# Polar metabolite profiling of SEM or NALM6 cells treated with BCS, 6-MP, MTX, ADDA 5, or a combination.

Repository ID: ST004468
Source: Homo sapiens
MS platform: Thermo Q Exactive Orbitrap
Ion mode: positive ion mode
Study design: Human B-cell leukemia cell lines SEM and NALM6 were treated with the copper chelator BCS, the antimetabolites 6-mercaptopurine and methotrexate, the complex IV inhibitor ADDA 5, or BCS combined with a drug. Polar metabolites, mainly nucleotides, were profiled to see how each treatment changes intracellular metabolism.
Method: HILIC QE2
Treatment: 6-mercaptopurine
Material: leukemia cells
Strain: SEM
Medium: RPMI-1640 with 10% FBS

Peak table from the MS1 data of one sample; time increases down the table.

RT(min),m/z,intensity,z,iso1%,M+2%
8.04,385.127,3.9e5,-,-,-
8.04,168.066,3.3e5,-,-,-
8.04,198.089,2.9e5,-,-,-
8.04,424.108,1.7e5,-,-,-
8.04,468.068,1.4e5,-,-,-
8.04,427.098,1.3e5,-,-,-
8.04,164.143,1.1e5,-,-,-
8.06,301.060,1.0e6,-,-,-
8.06,348.092,9.8e5,1,13,-
8.06,393.113,2.7e5,-,-,-
8.06,444.124,2.7e5,-,-,-
8.06,220.101,2.3e5,-,-,-
8.06,311.108,1.8e5,-,-,-
8.06,124.087,1.8e5,-,-,-
8.06,215.074,1.8e5,-,-,-
8.06,344.097,1.7e5,-,-,-
8.06,279.058,1.5e5,-,-,-
8.06,298.053,1.5e5,-,-,-
8.06,189.051,1.3e5,-,-,-
8.06,421.334,1.3e5,-,-,-
8.06,438.059,1.1e5,-,-,-
8.06,243.061,1.0e5,-,-,-
8.09,376.134,3.7e5,-,-,-
8.09,371.108,2.5e5,-,-,-
8.09,448.119,2.4e5,-,-,-
8.09,330.081,2.3e5,-,-,-
8.09,223.071,2.1e5,-,-,-
8.09,244.129,2.0e5,-,-,-
8.09,210.040,1.2e5,-,-,-
8.09,375.090,1.2e5,-,-,-
8.11,286.103,9.1e5,-,-,-
8.11,346.087,4.2e5,-,-,-
8.11,367.016,3.6e5,-,-,-
8.11,242.113,3.0e5,-,-,-
8.11,373.024,1.9e5,-,-,-
8.11,360.092,1.6e5,-,-,-
8.11,310.111,1.3e5,-,-,-
8.11,368.108,1.2e5,-,-,-
8.11,314.097,1.1e5,-,-,-
8.14,417.113,9.5e5,-,-,-
8.14,810.132,4.3e5,-,-,-
8.14,247.129,4.2e5,-,-,-
8.14,270.059,1.7e5,-,-,-
8.14,395.101,1.5e5,-,-,-
8.14,439.043,1.2e5,-,-,-
8.16,203.056,5.1e5,-,-,-
8.16,415.097,4.3e5,-,-,-
8.16,384.092,4.2e5,-,-,-
8.16,422.031,2.5e5,-,-,-
8.16,442.108,2.4e5,-,-,-
8.16,753.098,1.5e5,-,-,-
8.16,439.095,1.3e5,-,-,-
8.19,154.043,3.3e5,-,-,-
8.19,74.024,2.4e5,-,-,-
8.19,313.066,2.2e5,-,-,-
8.19,278.026,1.8e5,-,-,-
8.19,287.123,1.5e5,-,-,-
8.19,426.987,1.4e5,-,-,-
8.19,75.026,1.1e5,-,-,-
8.21,230.066,1.1e6,-,-,-
8.21,186.053,3.9e5,-,-,-
8.21,306.129,2.3e5,-,-,-
8.21,163.071,2.0e5,-,-,-
8.21,416.129,2.0e5,-,-,-
8.23,149.035,9.1e5,-,-,-
8.23,377.118,7.7e5,1,16,-
8.23,216.050,7.6e5,-,-,-
8.23,426.096,3.1e5,-,-,-
8.23,181.058,2.8e5,-,-,-
8.23,168.042,2.6e5,-,-,-
8.23,375.082,2.4e5,-,-,-
8.23,215.055,2.1e5,-,-,-
8.23,138.032,2.1e5,-,-,-
8.23,680.477,1.5e5,-,-,-
8.23,164.067,1.5e5,-,-,-
8.23,160.024,1.4e5,-,-,-
8.26,169.061,7.5e5,-,-,-
8.26,109.040,7.1e5,-,-,-
8.26,279.118,3.8e5,-,-,-
8.26,227.102,3.5e5,-,-,-
8.26,237.108,3.2e5,-,-,-
8.26,264.107,2.6e5,-,-,-
8.26,572.117,2.3e5,-,-,-
8.26,213.160,2.2e5,-,-,-
8.26,357.092,1.5e5,-,-,-
8.26,95.060,1.5e5,-,-,-
8.26,200.184,1.4e5,-,-,-
8.26,74.060,1.3e5,-,-,-
8.28,204.063,6.8e5,-,-,-
8.28,151.050,5.1e5,-,-,-
8.28,243.047,5.0e5,-,-,-
8.28,185.063,3.1e5,-,-,-
8.28,332.108,2.9e5,-,-,-
8.28,140.071,1.8e5,-,-,-
8.28,246.097,1.7e5,-,-,-
8.28,172.141,1.7e5,-,-,-
8.31,160.060,1.0e6,-,-,-
8.31,295.113,6.9e5,-,-,-
8.31,98.984,3.9e5,-,-,-
8.31,272.087,3.9e5,-,-,-
